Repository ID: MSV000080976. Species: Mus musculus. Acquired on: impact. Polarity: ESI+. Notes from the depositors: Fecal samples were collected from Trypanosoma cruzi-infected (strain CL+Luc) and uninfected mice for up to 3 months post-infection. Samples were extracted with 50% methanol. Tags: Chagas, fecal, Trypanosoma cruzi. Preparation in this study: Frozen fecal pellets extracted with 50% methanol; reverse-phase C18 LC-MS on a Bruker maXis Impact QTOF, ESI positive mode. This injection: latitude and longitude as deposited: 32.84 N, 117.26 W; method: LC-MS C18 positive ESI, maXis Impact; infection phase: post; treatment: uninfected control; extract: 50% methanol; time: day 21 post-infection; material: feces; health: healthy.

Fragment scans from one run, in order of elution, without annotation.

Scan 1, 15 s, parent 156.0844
[110.076:100.00]
[83.065:44.43]
[93.050:37.38]
[81.051:17.64]
[82.057:17.25]
[95.066:12.50]
[105.008:9.92]
[111.078:7.71]
[123.018:4.87]

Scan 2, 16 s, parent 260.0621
[147.018:100.00]
[129.007:75.59]
[161.035:50.10]
[143.023:40.67]
[219.039:36.69]
[119.024:34.47]
[173.033:30.44]
[177.029:26.68]
[160.049:24.66]
[159.018:21.98]
[84.086:21.34]
[155.024:21.02]
[125.005:16.53]
[131.025:16.14]

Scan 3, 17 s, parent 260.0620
[147.018:100.00]
[129.008:71.73]
[161.035:57.81]
[143.023:38.35]
[119.024:31.23]
[219.039:27.66]
[173.033:26.42]
[131.025:25.63]
[101.014:22.35]
[155.023:22.12]
[148.020:17.86]
[159.018:16.28]
[177.030:14.49]
[131.005:14.16]

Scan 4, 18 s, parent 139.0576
[93.050:100.00]
[121.045:62.30]
[139.055:13.84]
[95.065:10.38]
[137.051:8.84]
[94.054:8.40]
[122.046:5.13]
[66.041:4.62]
[119.040:4.18]

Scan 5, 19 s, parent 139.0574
[93.050:100.00]
[121.045:60.35]
[137.050:20.32]
[139.055:15.26]
[119.040:12.51]
[95.065:12.22]
[110.039:12.12]
[94.052:6.27]
[66.040:4.92]
[122.047:4.45]

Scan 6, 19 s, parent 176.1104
[70.071:100.00]
[113.075:46.24]
[159.082:13.51]
[114.061:8.73]
[161.034:8.51]
[119.025:8.42]
[131.022:8.27]
[116.076:7.60]
[98.064:5.96]
[143.023:5.96]
[130.103:5.79]
[86.065:5.27]
[133.037:5.15]
[101.014:4.27]

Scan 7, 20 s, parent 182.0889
[91.059:100.00]
[136.081:61.91]
[119.054:58.50]
[123.049:47.75]
[95.054:40.09]
[107.054:15.66]
[105.049:11.71]
[147.047:8.72]
[118.070:8.40]
[120.057:6.20]
[92.063:5.08]
[137.084:4.98]

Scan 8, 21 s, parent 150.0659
[135.034:100.00]
[84.050:64.75]
[110.040:57.23]
[105.008:21.24]
[61.017:19.47]
[86.998:16.75]
[128.050:11.35]
[133.037:10.55]
[134.050:9.57]
[102.059:9.22]
[128.023:9.10]
[104.058:8.18]
[107.039:8.03]
[146.035:7.60]

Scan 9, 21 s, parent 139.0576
[93.050:100.00]
[121.044:63.67]
[137.050:56.01]
[110.039:38.21]
[119.040:36.30]
[94.051:14.06]
[139.054:14.06]
[95.066:13.61]
[66.040:5.59]
[92.030:5.26]
[82.045:4.78]
[122.046:4.20]

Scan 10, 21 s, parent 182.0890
[91.059:100.00]
[136.080:67.87]
[119.054:60.06]
[123.049:55.03]
[95.054:44.95]
[107.054:18.44]
[105.050:12.07]
[147.049:8.08]
[118.069:7.62]
[137.084:6.43]
[77.044:6.24]
[92.062:5.72]
[120.059:4.94]
[103.059:4.32]

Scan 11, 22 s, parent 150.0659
[135.035:100.00]
[110.039:52.10]
[84.050:39.60]
[61.018:22.00]
[128.049:17.96]
[86.998:16.03]
[105.008:14.55]
[133.036:11.40]
[87.032:9.96]
[74.029:8.88]
[123.018:8.65]
[134.051:8.36]
[102.061:8.26]
[128.024:7.01]

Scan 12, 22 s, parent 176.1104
[70.071:100.00]
[113.076:35.33]
[159.081:14.12]
[114.060:11.91]
[98.064:11.00]
[116.075:10.85]
[86.065:8.02]
[87.050:7.87]
[68.055:7.17]
[84.965:6.96]
[131.021:5.04]
[130.096:4.84]
[149.033:4.79]
[119.024:4.74]

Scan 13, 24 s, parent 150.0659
[135.035:100.00]
[110.040:67.63]
[84.050:27.91]
[61.017:21.85]
[128.050:14.92]
[102.060:12.14]
[107.040:11.18]
[133.036:10.88]
[105.007:8.97]
[87.031:8.19]
[134.049:8.12]
[74.029:7.84]
[82.045:7.03]
[80.030:6.76]

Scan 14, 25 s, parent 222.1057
[189.039:100.00]
[171.029:40.80]
[138.060:29.93]
[162.060:23.19]
[153.019:23.14]
[190.041:21.25]
[144.070:13.23]
[126.060:11.08]
[96.050:10.87]
[195.040:9.84]
[131.006:7.90]
[132.050:7.48]
[181.013:7.28]
[149.015:6.70]

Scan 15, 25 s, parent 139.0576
[93.050:100.00]
[121.044:72.36]
[137.050:57.67]
[119.040:37.96]
[110.040:28.54]
[139.055:15.86]
[95.065:11.63]
[94.047:11.20]
[122.048:6.92]
[66.040:4.79]
[92.029:4.61]
[111.042:4.36]
[82.046:4.21]
[120.043:4.04]

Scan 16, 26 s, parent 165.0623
[95.055:100.00]
[123.049:57.37]
[105.049:56.30]
[91.060:43.55]
[149.051:39.36]
[119.053:33.15]
[77.045:15.93]
[124.057:12.15]
[94.048:11.27]
[133.057:10.33]
[84.965:9.86]
[103.057:7.70]
[135.034:7.50]
[119.032:7.09]

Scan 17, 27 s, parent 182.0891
[91.059:100.00]
[136.081:62.99]
[119.054:57.76]
[95.054:47.46]
[123.049:44.65]
[107.054:15.48]
[105.049:12.05]
[118.070:8.49]
[147.048:6.87]
[92.063:5.43]
[137.084:4.58]
[77.045:4.37]
[109.069:4.21]

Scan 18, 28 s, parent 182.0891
[91.059:100.00]
[136.080:65.23]
[119.054:57.03]
[95.054:48.97]
[123.049:44.87]
[107.054:19.10]
[105.049:11.99]
[92.063:7.15]
[147.048:6.32]
[118.069:5.96]
[77.044:5.01]
[120.057:4.91]
[137.084:4.69]

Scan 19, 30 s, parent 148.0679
[84.050:100.00]
[84.086:88.53]
[91.059:23.22]
[119.053:11.77]
[85.091:9.49]
[105.007:7.53]
[102.060:6.26]
[133.039:5.94]
[128.025:5.78]
[92.062:4.19]

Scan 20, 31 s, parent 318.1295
[137.050:100.00]
[136.080:41.28]
[165.059:29.15]
[182.084:22.02]
[123.047:13.77]
[147.049:5.86]
[138.053:5.33]

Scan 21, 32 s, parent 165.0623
[95.054:100.00]
[105.050:51.42]
[123.049:41.53]
[119.053:33.64]
[91.059:32.54]
[149.051:20.91]
[77.044:16.50]
[124.054:12.70]
[103.059:12.03]
[94.048:7.28]
[120.062:5.94]
[106.051:5.91]
[153.044:5.21]
[84.964:4.93]

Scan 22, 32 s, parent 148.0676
[84.050:100.00]
[84.086:96.73]
[91.060:26.76]
[119.053:15.53]
[85.035:6.79]
[102.059:5.42]
[110.038:5.31]
[105.006:4.79]
[128.024:4.39]
[133.054:4.39]

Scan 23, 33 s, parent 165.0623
[95.054:100.00]
[105.049:45.26]
[91.059:37.99]
[123.049:36.38]
[119.053:27.47]
[103.059:13.62]
[77.044:12.21]
[149.051:9.23]
[84.966:6.79]
[96.059:4.79]
[92.063:4.70]
[109.070:4.10]
[120.060:4.07]

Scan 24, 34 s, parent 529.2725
[204.090:100.00]
[186.080:58.54]
[126.059:39.97]
[236.116:35.38]
[144.069:23.69]
[138.059:18.36]
[168.069:11.49]
[205.093:10.63]
[187.083:6.51]

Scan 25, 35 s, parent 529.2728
[204.090:100.00]
[186.080:62.06]
[236.116:33.35]
[126.059:33.15]
[144.070:29.66]
[138.059:22.49]
[168.069:12.83]
[205.094:9.52]
[187.084:7.61]

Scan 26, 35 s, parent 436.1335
[137.050:100.00]
[434.193:47.52]
[232.106:35.86]
[244.083:20.34]
[214.096:18.52]
[303.124:18.16]
[169.102:14.18]
[258.098:13.91]
[201.070:13.84]
[138.055:13.49]
[136.081:13.42]
[165.061:12.02]
[86.100:11.67]
[127.091:11.11]

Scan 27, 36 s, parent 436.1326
[137.050:100.00]
[434.192:70.09]
[232.109:53.70]
[201.072:42.86]
[169.103:34.35]
[244.081:32.27]
[214.096:23.05]
[392.176:19.07]
[323.160:18.90]
[138.059:15.82]
[84.086:15.28]
[110.077:15.01]
[126.060:14.56]
[152.063:13.56]

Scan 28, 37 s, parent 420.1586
[258.098:100.00]
[305.178:14.20]
[130.092:11.15]
[152.060:10.89]
[240.087:10.62]
[305.124:10.05]
[173.033:9.68]
[304.183:7.78]
[244.081:7.58]
[110.077:6.89]
[245.074:6.47]
[203.057:6.31]
[259.100:6.26]
[147.115:6.16]

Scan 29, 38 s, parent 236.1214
[203.055:100.00]
[185.047:40.60]
[146.065:31.13]
[167.034:21.84]
[98.980:15.56]
[84.051:9.94]
[144.070:9.94]
[84.087:9.79]
[204.053:9.69]
[205.055:9.54]
[128.055:9.39]
[116.990:9.03]
[138.057:8.98]
[96.049:8.08]

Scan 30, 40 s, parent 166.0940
[120.085:100.00]
[103.059:72.46]
[105.050:10.66]
[121.088:8.22]
[91.059:7.49]
[93.075:7.29]
[104.062:5.47]
[79.060:5.05]
[95.054:4.97]

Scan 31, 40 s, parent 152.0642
[135.035:100.00]
[110.039:66.06]
[152.061:46.41]
[86.998:14.28]
[128.050:12.84]
[105.009:11.59]
[134.050:10.35]
[136.037:8.08]
[136.018:7.85]
[123.017:7.74]
[82.045:7.51]
[80.030:5.61]
[128.025:5.61]
[107.040:5.58]

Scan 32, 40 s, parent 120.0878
[103.059:100.00]
[105.050:77.15]
[91.059:50.10]
[95.054:32.84]
[77.044:28.91]
[120.085:17.68]
[104.062:10.03]
[118.069:8.48]
[102.050:6.60]
[93.075:5.80]
[106.053:4.36]
[72.088:4.04]

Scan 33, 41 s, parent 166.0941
[120.085:100.00]
[103.059:75.00]
[105.050:11.38]
[121.089:8.14]
[91.059:7.89]
[93.075:6.53]
[104.062:5.70]
[77.044:4.82]
[79.060:4.75]
[95.054:4.64]

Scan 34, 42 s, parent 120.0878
[103.059:100.00]
[105.049:78.56]
[91.059:46.48]
[77.045:31.45]
[95.054:28.17]
[120.085:19.86]
[104.062:19.54]
[102.051:12.29]
[118.070:8.71]
[92.063:7.15]
[96.057:5.18]
[106.054:5.13]

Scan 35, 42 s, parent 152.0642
[135.035:100.00]
[110.039:56.69]
[152.061:36.91]
[128.050:12.70]
[86.997:10.25]
[136.037:7.99]
[93.014:7.69]
[134.050:7.41]
[107.040:6.67]
[136.018:6.48]
[105.007:5.43]
[109.056:4.87]
[82.045:4.12]
[68.988:4.05]

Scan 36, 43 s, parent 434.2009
[137.050:100.00]
[169.102:29.30]
[201.073:27.44]
[152.061:18.73]
[153.046:12.05]
[392.178:11.00]
[120.084:9.05]
[166.091:8.59]
[374.175:7.82]
[416.180:7.70]
[130.091:7.26]
[127.090:6.77]
[240.176:6.37]
[323.158:6.14]

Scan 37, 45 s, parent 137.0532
[137.050:100.00]
[119.040:60.55]
[110.039:59.18]
[94.045:12.76]
[93.050:12.56]
[121.044:11.76]
[91.059:9.44]
[92.029:6.96]
[82.045:6.73]
[107.055:3.51]
[67.036:3.38]
[95.054:3.22]
[83.029:2.87]
[111.041:2.87]

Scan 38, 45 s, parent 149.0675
[84.049:100.00]
[84.086:75.54]
[135.035:63.92]
[103.059:52.59]
[105.049:49.00]
[110.041:36.67]
[107.054:20.62]
[91.060:18.46]
[95.054:17.15]
[77.043:15.72]
[102.060:15.20]
[86.997:13.31]
[128.052:10.11]
[79.058:9.39]

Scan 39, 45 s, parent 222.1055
[162.059:100.00]
[134.064:24.40]
[144.049:13.92]
[116.054:12.28]
[138.059:10.49]
[164.038:7.06]
[163.061:5.66]
[84.087:4.37]

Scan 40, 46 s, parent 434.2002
[137.050:100.00]
[152.061:20.83]
[201.072:20.03]
[169.101:19.80]
[166.090:8.83]
[392.180:8.83]
[323.161:7.89]
[138.054:7.57]
[127.091:6.94]
[306.135:6.62]
[153.045:6.34]
[416.181:6.31]
[183.115:5.08]
[170.104:4.84]

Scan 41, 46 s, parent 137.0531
[137.050:100.00]
[110.039:64.89]
[119.040:59.38]
[93.051:13.42]
[91.059:12.94]
[82.044:12.18]
[94.045:12.06]
[107.053:6.95]
[92.029:6.16]
[120.023:4.90]
[95.065:4.71]
[111.041:3.54]

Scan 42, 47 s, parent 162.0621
[120.085:100.00]
[116.054:76.81]
[103.059:70.95]
[134.064:37.50]
[105.049:35.60]
[162.060:32.40]
[144.053:31.08]
[107.054:30.18]
[117.061:28.20]
[89.044:25.37]
[91.059:23.94]
[133.058:20.20]
[160.078:16.86]
[95.055:13.31]

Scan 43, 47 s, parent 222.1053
[162.059:100.00]
[134.064:18.98]
[144.049:18.16]
[116.053:11.58]
[164.038:10.17]
[138.061:6.99]
[107.054:4.50]

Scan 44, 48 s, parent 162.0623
[120.085:100.00]
[103.059:90.92]
[116.054:46.92]
[134.064:38.13]
[162.059:27.56]
[89.043:26.00]
[105.050:23.68]
[107.053:19.04]
[144.052:17.18]
[117.060:14.94]
[79.060:13.78]
[133.055:13.56]
[91.058:12.13]
[95.055:12.08]

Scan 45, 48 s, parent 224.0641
[162.059:100.00]
[134.064:21.83]
[144.049:13.89]
[116.054:10.36]
[164.039:6.65]
[163.062:6.04]
[107.054:4.68]
[106.070:4.44]

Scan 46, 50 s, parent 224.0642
[162.059:100.00]
[134.064:21.64]
[144.049:15.00]
[164.038:8.50]
[116.053:8.46]
[163.062:5.80]

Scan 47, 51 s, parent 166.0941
[120.085:100.00]
[103.059:77.34]
[105.049:10.97]
[121.088:8.47]
[91.059:8.39]
[93.075:6.76]
[104.062:6.06]
[95.054:4.93]
[79.060:4.83]
[77.044:4.80]

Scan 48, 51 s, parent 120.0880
[103.059:100.00]
[105.049:60.84]
[91.060:36.87]
[95.054:28.64]
[77.044:27.29]
[120.085:14.34]
[104.061:10.74]
[102.051:7.15]
[118.070:7.04]
[106.052:5.58]
[92.063:4.78]
[93.074:4.43]

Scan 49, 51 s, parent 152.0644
[135.034:100.00]
[110.039:51.37]
[152.061:37.16]
[128.050:11.98]
[107.041:6.34]
[136.037:6.23]
[136.018:5.05]
[93.012:4.90]

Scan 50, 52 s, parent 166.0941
[120.085:100.00]
[103.059:74.27]
[105.050:10.58]
[121.089:7.86]
[91.059:7.73]
[93.075:6.87]
[104.062:6.30]
[79.060:5.30]
[77.044:5.01]
[95.054:4.50]

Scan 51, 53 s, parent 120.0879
[103.059:100.00]
[105.050:72.66]
[91.059:46.97]
[77.044:34.35]
[95.054:32.81]
[120.086:20.47]
[104.062:14.29]
[118.070:14.22]
[102.051:10.81]
[106.053:9.14]
[92.063:5.32]

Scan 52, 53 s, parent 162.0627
[120.086:100.00]
[103.059:76.42]
[105.050:17.68]
[91.059:12.32]
[107.054:11.68]
[93.074:10.75]
[116.055:10.36]
[121.054:8.76]
[79.061:8.59]
[134.065:7.68]
[89.044:7.52]
[77.044:7.16]
[162.059:6.92]
[120.047:4.56]

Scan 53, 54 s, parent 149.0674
[103.059:100.00]
[105.049:63.09]
[95.054:21.72]
[77.044:21.66]
[79.061:17.16]
[84.050:16.27]
[102.052:12.30]
[91.060:12.13]
[107.054:11.60]
[135.034:11.54]
[106.051:7.46]
[84.086:7.10]
[93.074:6.27]
[104.063:5.33]

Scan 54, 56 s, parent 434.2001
[153.044:100.00]
[169.101:80.27]
[120.085:50.65]
[201.073:47.83]
[166.090:46.01]
[392.180:39.38]
[127.091:34.35]
[323.157:22.59]
[416.180:21.89]
[257.202:15.65]
[272.146:15.04]
[374.170:11.97]
[159.062:11.77]
[306.132:11.77]

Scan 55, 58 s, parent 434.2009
[169.101:100.00]
[153.045:96.71]
[201.073:76.54]
[392.182:43.11]
[120.086:40.86]
[323.159:40.71]
[127.091:30.09]
[166.091:29.65]
[306.133:24.12]
[272.147:21.79]
[416.179:19.62]
[374.168:18.92]
[159.062:18.28]
[347.165:16.45]

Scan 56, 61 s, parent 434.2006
[169.101:100.00]
[201.073:66.08]
[392.181:39.41]
[127.090:37.94]
[323.160:33.86]
[416.182:27.96]
[257.200:21.28]
[272.147:19.37]
[306.132:17.86]
[240.173:17.79]
[235.060:17.04]
[159.063:16.87]
[289.172:15.41]
[374.171:13.59]

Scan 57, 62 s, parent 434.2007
[169.101:100.00]
[201.073:75.25]
[392.180:38.44]
[127.091:33.50]
[323.161:32.76]
[240.174:21.07]
[306.133:20.98]
[159.063:20.58]
[416.182:20.16]
[289.173:19.77]
[257.201:19.27]
[272.146:19.03]
[374.170:15.95]
[112.117:11.04]

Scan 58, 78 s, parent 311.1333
[136.080:100.00]
[165.059:64.94]
[123.049:32.96]
[147.048:26.32]
[84.049:25.07]
[182.085:12.30]
[202.090:11.58]
[119.055:11.40]
[130.056:9.38]
[137.082:8.06]
[84.087:6.51]
[166.061:6.45]
[248.097:5.61]
[120.085:5.26]

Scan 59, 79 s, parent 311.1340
[136.081:100.00]
[165.059:59.62]
[123.049:36.62]
[147.050:31.71]
[119.055:25.49]
[202.091:14.10]
[182.085:13.73]
[84.050:13.23]
[130.053:9.46]
[260.050:7.11]
[248.093:6.74]
[124.052:6.37]
[137.084:6.30]
[242.034:6.12]

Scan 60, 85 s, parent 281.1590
[136.080:100.00]
[166.076:31.84]
[119.054:20.86]
[116.076:19.90]
[137.083:13.24]
[91.058:10.21]
[165.057:9.89]
[72.086:8.55]
[167.078:8.47]
[147.048:8.02]
[150.079:5.39]
[123.046:5.35]
[123.084:4.58]
[118.071:4.05]

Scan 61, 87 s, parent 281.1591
[136.080:100.00]
[116.075:25.32]
[166.076:19.93]
[119.053:19.30]
[91.061:13.02]
[72.086:8.56]
[165.058:7.92]
[137.050:7.17]
[84.086:5.52]
[150.080:5.18]
[147.047:4.77]
[146.065:4.21]
[137.080:4.06]

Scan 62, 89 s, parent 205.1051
[146.064:100.00]
[118.069:87.45]
[144.085:42.94]
[143.077:39.33]
[132.085:32.50]
[142.070:23.25]
[188.075:22.86]
[159.097:19.86]
[170.064:19.34]
[130.071:16.69]
[115.059:14.99]
[147.069:8.91]
[117.063:8.44]
[91.060:7.02]

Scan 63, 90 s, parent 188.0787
[118.069:100.00]
[143.077:78.66]
[115.059:35.69]
[146.064:35.57]
[142.069:33.20]
[144.085:30.66]
[117.062:17.42]
[91.060:17.02]
[170.066:11.76]
[116.067:9.64]
[155.064:6.88]
[140.054:6.56]
[119.072:6.52]

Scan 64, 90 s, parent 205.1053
[146.065:100.00]
[118.070:92.48]
[144.085:50.54]
[143.077:50.00]
[132.086:29.79]
[142.070:21.12]
[170.063:19.89]
[130.070:19.40]
[115.059:17.65]
[159.097:17.36]
[188.075:16.97]
[117.062:10.24]
[147.068:9.26]
[119.073:8.21]

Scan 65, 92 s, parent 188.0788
[118.070:100.00]
[143.077:89.36]
[115.059:39.45]
[146.064:35.16]
[144.084:32.47]
[142.070:27.76]
[91.059:22.30]
[117.062:16.19]
[170.065:14.62]
[155.064:8.14]
[119.072:7.18]
[116.064:7.10]

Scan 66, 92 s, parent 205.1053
[146.064:100.00]
[118.070:94.53]
[143.077:47.44]
[144.085:43.04]
[132.085:31.57]
[142.069:22.33]
[130.069:19.65]
[115.059:17.29]
[170.064:15.77]
[159.096:15.23]
[188.074:13.56]
[117.064:9.84]
[147.068:7.59]
[119.072:6.82]

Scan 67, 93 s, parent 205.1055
[118.070:100.00]
[146.065:99.80]
[144.085:50.59]
[143.077:50.34]
[132.085:33.81]
[142.069:23.19]
[115.059:22.41]
[130.070:20.70]
[188.075:16.55]
[159.096:15.69]
[170.064:15.16]
[117.064:14.45]
[91.059:7.90]
[147.067:7.31]

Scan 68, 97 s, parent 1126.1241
[188.075:100.00]
[205.101:68.12]
[922.010:32.62]
[206.103:12.35]
[189.077:9.29]
[923.013:5.51]

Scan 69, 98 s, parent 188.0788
[118.070:100.00]
[143.077:79.35]
[115.059:36.40]
[146.064:32.96]
[142.070:31.86]
[144.084:28.00]
[91.059:22.41]
[117.064:17.32]
[170.064:11.02]
[119.073:8.25]
[155.064:7.98]
[116.065:5.32]

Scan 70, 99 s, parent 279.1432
[136.080:100.00]
[116.075:21.45]
[91.059:16.99]
[119.053:16.06]

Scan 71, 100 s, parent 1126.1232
[188.075:100.00]
[205.101:65.62]
[922.009:32.15]
[189.077:12.13]
[206.105:8.21]
[923.015:5.94]

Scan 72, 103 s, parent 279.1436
[136.080:100.00]
[116.075:34.42]
[119.053:24.82]
[91.059:14.55]
[137.083:7.30]
[118.090:7.25]
[100.079:5.38]
[123.083:5.33]
[109.073:4.44]
[114.060:4.05]

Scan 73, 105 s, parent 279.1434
[136.080:100.00]
[116.076:33.03]
[119.054:19.47]
[118.090:9.94]
[91.059:8.63]
[70.071:8.50]
[120.086:6.51]
[123.080:6.41]
[92.062:4.93]
[100.078:4.83]
[117.077:4.61]
[137.083:4.25]

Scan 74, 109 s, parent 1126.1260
[188.075:100.00]
[205.101:69.68]
[922.010:32.79]
[189.077:9.61]
[206.105:7.74]
[923.013:6.76]
[146.065:4.67]

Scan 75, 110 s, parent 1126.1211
[188.074:100.00]
[205.101:74.61]
[922.010:30.49]
[189.078:12.89]
[206.104:10.13]
[923.016:7.18]

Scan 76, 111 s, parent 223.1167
[120.085:100.00]
[108.072:21.37]
[186.094:20.40]
[185.085:12.93]
[121.088:11.20]
[103.058:7.79]
[179.006:6.06]
[170.078:5.84]
[91.058:4.38]
[113.971:4.33]
[84.084:4.28]
[131.067:4.22]
[131.981:4.22]

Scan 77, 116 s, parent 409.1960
[188.075:100.00]
[205.102:23.51]
[146.065:22.58]
[189.077:14.33]
[159.096:7.97]
[170.066:4.95]
[110.076:4.81]
[132.085:4.81]

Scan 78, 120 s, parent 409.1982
[188.074:100.00]
[146.065:25.39]
[205.100:19.46]
[189.078:11.93]
[144.083:5.54]
[159.096:4.39]

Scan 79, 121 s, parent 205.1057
[118.070:100.00]
[146.064:85.50]
[143.077:49.46]
[144.085:44.63]
[132.085:30.88]
[142.070:21.51]
[115.059:19.97]
[130.070:19.82]
[170.064:16.82]
[159.096:15.60]
[188.075:13.72]
[117.063:13.49]
[91.059:7.30]
[119.073:6.66]

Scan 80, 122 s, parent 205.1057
[118.070:100.00]
[146.064:95.21]
[143.077:49.29]
[144.085:45.58]
[132.085:32.79]
[142.069:23.40]
[115.059:18.87]
[170.064:18.38]
[130.070:17.93]
[159.096:16.16]
[188.075:15.26]
[117.063:14.38]
[91.060:7.37]
[147.068:6.56]

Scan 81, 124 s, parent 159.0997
[130.070:100.00]
[117.062:56.05]
[115.060:43.63]
[132.084:33.20]
[142.070:21.85]
[116.055:9.64]
[131.075:9.12]
[90.053:8.14]
[118.069:5.32]

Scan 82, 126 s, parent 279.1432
[136.080:100.00]
[116.075:25.05]
[91.059:14.22]
[119.053:13.90]
[137.082:10.20]
[70.070:7.79]
[100.081:7.11]
[120.086:4.29]

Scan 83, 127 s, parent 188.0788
[118.070:100.00]
[143.077:75.88]
[115.059:35.82]
[146.065:34.35]
[144.085:30.37]
[142.070:26.51]
[117.063:20.18]
[91.059:19.29]
[170.065:9.73]
[119.073:5.81]
[116.062:4.77]
[155.064:4.74]

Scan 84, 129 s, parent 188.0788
[118.070:100.00]
[143.077:69.48]
[115.059:38.43]
[146.064:35.28]
[144.085:31.45]
[142.070:24.48]
[91.060:19.82]
[117.062:14.82]
[170.065:8.51]
[116.063:8.20]
[155.065:6.49]
[119.072:6.27]

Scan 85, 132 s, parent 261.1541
[86.102:100.00]
[84.050:96.97]
[132.107:34.84]
[130.054:33.40]
[198.115:27.20]
[244.121:13.16]
[170.123:12.63]
[146.064:9.45]
[142.056:9.39]
[159.098:8.87]
[102.060:7.94]
[143.122:7.48]
[152.112:6.90]
[213.012:6.84]

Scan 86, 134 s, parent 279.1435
[136.080:100.00]
[116.075:21.95]
[119.053:16.89]
[91.059:16.60]
[137.083:8.08]
[70.071:4.00]

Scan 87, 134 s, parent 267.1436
[120.085:100.00]
[137.065:80.76]
[250.148:24.27]
[74.065:15.04]
[166.091:11.46]
[179.077:9.39]
[72.087:7.78]
[84.052:6.77]
[158.102:5.48]
[121.089:5.43]
[110.076:4.92]
[251.153:4.64]
[149.063:4.59]
[162.059:4.59]

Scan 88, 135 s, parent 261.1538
[86.102:100.00]
[84.050:97.51]
[198.117:41.55]
[132.107:34.45]
[130.055:30.27]
[142.054:16.99]
[244.120:12.29]
[170.122:11.77]
[152.112:11.52]
[159.097:7.24]
[169.089:7.09]
[143.122:6.04]
[144.087:5.29]
[87.105:5.14]

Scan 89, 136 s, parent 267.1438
[137.064:100.00]
[120.086:80.86]
[166.092:16.70]
[250.148:13.13]
[74.067:12.89]
[179.076:10.16]
[138.067:7.57]
[121.088:6.69]
[239.024:6.01]
[72.087:4.83]
[251.148:4.79]
[158.100:4.59]
[176.110:4.44]
[131.054:4.25]

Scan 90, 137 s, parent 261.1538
[84.050:100.00]
[86.102:73.34]
[130.055:27.95]
[198.116:24.71]
[132.107:24.66]
[142.055:15.99]
[170.064:10.19]
[244.121:9.16]
[170.122:8.96]
[146.065:7.75]
[144.084:6.79]
[87.106:5.55]
[152.112:5.13]
[143.122:4.70]

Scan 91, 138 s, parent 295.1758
[206.122:100.00]
[107.055:49.05]
[121.069:19.31]
[207.127:19.06]
[84.088:18.23]
[136.079:15.03]
[86.102:14.45]
[130.091:14.00]
[149.065:9.59]
[277.191:9.01]
[165.060:8.06]
[295.174:6.84]
[120.084:6.40]
[137.065:6.14]
